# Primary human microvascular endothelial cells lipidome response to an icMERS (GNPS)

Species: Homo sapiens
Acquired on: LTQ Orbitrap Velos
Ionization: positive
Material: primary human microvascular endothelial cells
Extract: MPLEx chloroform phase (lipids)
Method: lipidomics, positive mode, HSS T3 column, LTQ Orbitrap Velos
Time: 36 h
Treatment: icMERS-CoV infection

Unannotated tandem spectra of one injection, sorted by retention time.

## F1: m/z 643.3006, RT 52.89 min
mz	rel_int %
267.3025	20
268.3336	5
269.3133	9
339.9659	4
341.0826	5
341.9894	9
585.3812	2
587.5363	3
624.6945	9
626.0999	100

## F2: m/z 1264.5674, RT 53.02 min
mz	rel_int %
307.3340	43
308.3264	11
309.2759	100
310.2614	40
353.3887	4
391.4440	2
395.3264	4
439.2945	6
485.4503	3
527.7114	5
629.5165	3
631.6822	4
690.4081	4
732.8319	4
747.5844	3
782.1403	10
782.8154	20
783.7792	12
831.7834	4
840.3763	3
856.9249	5
878.6538	4
900.0383	5
937.6210	3
1007.8326	6
1061.8595	3
1068.6738	5
1081.8600	5
1123.3798	4
1140.9370	7
1190.6908	3
1207.7601	11
1210.9360	3
1220.1122	4
1247.0248	15
1248.0732	18

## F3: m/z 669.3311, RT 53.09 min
mz	rel_int %
181.1061	3
193.1224	6
227.2723	7
255.2660	26
256.2881	15
277.2914	8
295.2608	52
301.2992	3
328.3115	9
340.0075	18
342.4066	3
382.1203	3
412.3482	4
419.3287	5
441.3080	3
496.7113	4
522.5390	4
523.5062	7
525.8067	3
538.5056	3
544.5443	87
545.6172	100
552.7709	3
567.4260	5
585.6633	4
592.5304	3
606.6646	4
611.6815	8
613.5083	28
632.9385	6
633.7163	7
651.0096	35
651.7648	79
652.4946	66
660.0997	3
661.4152	4

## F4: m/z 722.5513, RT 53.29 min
mz	rel_int %
184.0725	100
185.0760	26
186.0768	11
722.5551	4

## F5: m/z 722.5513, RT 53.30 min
mz	rel_int %
184.1034	100
185.1047	27
186.0932	11
359.3157	23
361.3446	12
362.2599	35
364.3024	87
365.3882	3
581.7407	3
598.6270	14
662.4733	15
666.4637	8
677.4980	3
704.6501	22
705.6351	5

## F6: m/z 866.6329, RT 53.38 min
mz	rel_int %
184.0503	15
227.2303	2
297.3145	5
492.3802	3
525.6797	3
679.7025	3
680.7203	3
681.6597	100
735.7098	3
807.6943	2
808.6628	31
831.5819	5
848.7489	7
849.6311	4

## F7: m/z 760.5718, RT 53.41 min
mz	rel_int %
184.0852	100
185.0795	26
186.0999	11

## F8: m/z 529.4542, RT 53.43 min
mz	rel_int %
203.2028	2
204.1680	2
217.1740	3
220.2253	3
235.1350	2
249.2581	2
277.2747	2
335.0345	2
356.3495	8
357.3462	4
398.3166	5
412.4352	100
413.3229	4
445.4137	2
473.3942	14
483.3000	3
487.4753	3
493.5558	3
494.8001	2
510.4720	7
511.4895	49
512.4400	16
529.4517	58

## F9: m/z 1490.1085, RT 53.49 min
mz	rel_int %
732.6588	89
733.6470	85
746.6896	14
747.6712	15
758.6872	100
759.6786	96
772.6959	13
773.7368	13
915.8031	5
916.8690	6
941.6782	5
942.8313	6
1432.1875	10

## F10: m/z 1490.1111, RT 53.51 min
mz	rel_int %
732.6315	90
746.6519	14
758.6481	100
772.6672	14
915.7383	6
941.8472	5
1431.1470	6

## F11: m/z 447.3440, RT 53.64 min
mz	rel_int %
99.1293	20
141.1350	85
149.0678	7
289.1197	100
307.1726	35

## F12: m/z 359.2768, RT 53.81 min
mz	rel_int %
69.0267	8
85.1087	17
89.0344	6
129.1186	8
135.0178	18
145.0863	8
147.1757	12
151.1795	20
159.1976	19
185.0613	6
191.1849	67
201.1819	16
205.2501	21
211.2416	9
217.2607	11
227.2866	5
233.2549	31
241.2186	6
247.1989	31
249.0253	6
251.1236	18
263.2355	5
267.3047	77
268.2231	10
271.1980	6
275.1543	17
277.3475	8
288.3391	5
289.3411	13
301.3504	9
302.3539	8
323.3955	8
331.3372	60
332.3531	7
341.3313	100
342.3970	15

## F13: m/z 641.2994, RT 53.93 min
mz	rel_int %
249.2286	4
267.2545	56
339.9778	18
623.0832	10
624.2102	100

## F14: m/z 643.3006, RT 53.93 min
mz	rel_int %
267.2268	23
268.2981	6
269.3238	10
340.1451	7
341.0573	3
342.0550	12
624.1949	7
625.0239	5
626.2277	100

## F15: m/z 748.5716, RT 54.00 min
mz	rel_int %
184.0482	100
185.0235	24
186.0176	8
359.3455	4
361.2067	2
362.2711	2
388.2445	9
390.2761	14
624.5165	2
730.5325	7

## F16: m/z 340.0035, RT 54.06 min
mz	rel_int %
104.0528	17
121.1143	6
123.1615	11
125.1357	6
130.9809	7
169.0634	5
219.0085	12
225.1042	5
263.0933	8
266.2633	15
276.1124	67
277.2086	5
280.2274	12
282.3452	5
283.2173	5
311.3090	8
322.3661	100
323.3304	18
325.0972	7

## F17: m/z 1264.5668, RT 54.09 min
mz	rel_int %
307.2650	22
309.3777	60
353.4378	36
415.3943	33
439.4484	34
609.3186	16
633.8567	17
645.3550	21
649.0703	52
686.9911	52
777.6387	31
809.2326	21
832.5344	14
835.3770	24
899.9393	100
920.9999	60
959.0389	35
970.6273	32
973.8293	28
977.8557	19
978.7139	56
1027.8094	24
1040.0112	16
1061.9873	48
1102.8898	29
1126.9949	26
1132.5845	36
1154.9807	34
1159.2017	31
1176.7107	17
1190.9246	16
1194.2225	27
1235.0161	24
1238.4500	40
1246.2906	14
1247.9636	26

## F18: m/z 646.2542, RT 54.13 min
mz	rel_int %
255.3227	4
267.3219	4
269.2506	3
292.0530	3
310.3538	4
366.1340	4
378.3478	3
380.1636	5
498.2719	4
506.4455	5
516.3185	4
518.4388	3
533.5975	3
534.5693	4
543.6672	4
546.6981	4
547.4625	3
548.6826	4
558.8417	4
569.5234	3
586.6128	6
587.8372	5
588.7654	6
589.6648	4
590.5052	13
592.6566	4
600.8875	22
601.6385	19
603.5576	9
604.4965	4
609.7739	5
610.6199	6
614.5790	4
627.5375	46
628.6363	100
629.5312	19

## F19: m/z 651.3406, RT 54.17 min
mz	rel_int %
295.2510	42
322.0089	73
539.3305	3
594.5904	4
595.4069	37
606.4351	2
615.5808	2
632.5667	9
633.7198	32
634.3613	100

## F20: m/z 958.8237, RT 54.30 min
mz	rel_int %
227.2609	23
255.2188	17
283.3441	9
295.2982	11
307.2307	100
308.3004	90
309.3851	47
311.3537	13
591.4224	16
609.8317	11
621.6367	11
650.7488	10
676.6451	12
677.3897	10
687.1885	9
692.5334	9
718.4510	9
723.6106	13
787.6594	11
801.9993	10
816.6864	10
828.7806	13
837.1116	21
857.9570	12
884.5037	13
898.9178	16
899.8523	27
900.7718	17
903.0648	9
922.7346	13
923.7773	23
934.8459	10
940.2360	13
941.0034	95
941.9374	53
946.6991	14

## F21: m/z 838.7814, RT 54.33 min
mz	rel_int %
95.0851	4
105.0693	3
112.1056	2
118.9521	2
132.0019	3
184.0727	100
185.0763	20
186.0773	16
207.9973	8
225.8423	2
236.0394	3
255.2301	4
261.8365	2
279.3418	2
283.2617	10
311.2953	3
341.3047	7
439.9775	3
601.7385	2
653.5481	37
798.0009	2
817.2775	3

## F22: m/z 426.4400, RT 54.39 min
mz	rel_int %
102.0908	19
164.9842	14
179.0003	66
180.9805	23
192.1474	9
194.9954	100
196.9758	20
197.0109	31
204.9819	10
210.9914	43
227.7477	11
229.0006	17
245.9255	10
247.0632	79
259.2061	14
261.0782	34
263.0578	94
265.0739	68
279.0512	29
279.0891	44
281.0677	28
283.8700	10
295.0857	13
296.3281	24
300.3247	59
325.7495	10
328.3542	13
329.1394	17
370.4040	14
396.4193	73
397.0759	9
408.4192	36

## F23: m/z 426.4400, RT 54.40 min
mz	rel_int %
137.1532	2
155.1414	2
156.1311	2
179.1092	9
180.8631	2
195.0089	5
197.2052	2
247.0524	16
259.2264	18
261.0929	16
263.1733	3
277.0985	4
279.1153	3
296.3255	3
300.3481	7
324.3973	1
327.3021	1
329.2046	18
338.3880	2
345.0583	2
347.1756	2
352.4089	2
356.4019	5
370.3275	16
373.3984	1
379.1807	2
380.4433	2
384.4216	4
391.4425	3
394.4392	3
396.4744	12
397.4858	2
398.4861	2
408.4343	29
409.3448	20
426.4394	100

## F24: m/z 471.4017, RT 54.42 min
mz	rel_int %
89.0391	3
113.0932	4
134.9785	36
201.0966	5
247.1024	28
357.6841	3
359.2284	100

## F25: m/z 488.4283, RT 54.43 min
mz	rel_int %
158.8682	3
250.2720	7
362.3188	7
432.4443	3
470.4524	17
471.4065	100

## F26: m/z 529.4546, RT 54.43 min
mz	rel_int %
148.9498	3
189.2329	5
207.2130	3
217.1880	14
220.2122	7
221.1883	3
231.2405	3
235.2319	3
305.3254	2
319.3470	3
379.1988	2
386.2369	2
388.3951	2
403.3531	5
412.4901	26
453.4075	3
459.4300	6
466.5444	7
471.5446	5
473.3612	10
483.3544	7
493.4738	3
495.4863	3
511.4673	100
512.4130	8

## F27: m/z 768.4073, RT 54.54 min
mz	rel_int %
184.0776	41
185.0683	6
527.4457	2
585.5568	7
625.6350	7
626.7019	19
627.6219	100
709.5521	45
750.5933	6
751.4440	30

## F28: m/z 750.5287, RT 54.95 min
mz	rel_int %
93.0693	5
95.0848	4
105.0692	3
107.0850	3
109.1006	3
117.0693	2
119.0849	4
121.1004	2
131.0849	4
133.1007	5
145.1008	3
184.0727	22
185.0760	6
186.0769	4
266.2831	5
267.2866	7
361.2723	5
364.2595	17
365.2630	19
366.2656	9
385.2724	50
386.2755	100
387.2788	74
390.2753	2
609.5229	4

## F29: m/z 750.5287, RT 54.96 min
mz	rel_int %
184.0196	3
266.2551	4
364.2844	81
365.2784	100
366.2747	48
375.4257	5
385.3168	21
386.3074	40
387.2799	30
390.2845	9
393.3785	9
411.3208	3
565.5349	3
607.4415	3
608.6796	2
609.5877	21
732.5704	39

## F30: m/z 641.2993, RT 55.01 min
mz	rel_int %
165.1395	3
249.2950	3
267.2211	54
283.2344	2
284.2882	3
309.2747	74
333.3534	9
340.0410	18
341.2589	5
379.3492	3
447.8269	2
452.4225	3
480.4511	4
482.4690	2
510.4872	4
511.4539	4
515.4333	5
528.4245	2
529.3105	6
557.4756	5
583.5044	6
584.4646	17
585.3456	100
605.6885	3
622.5681	33
623.5849	71
624.2689	89
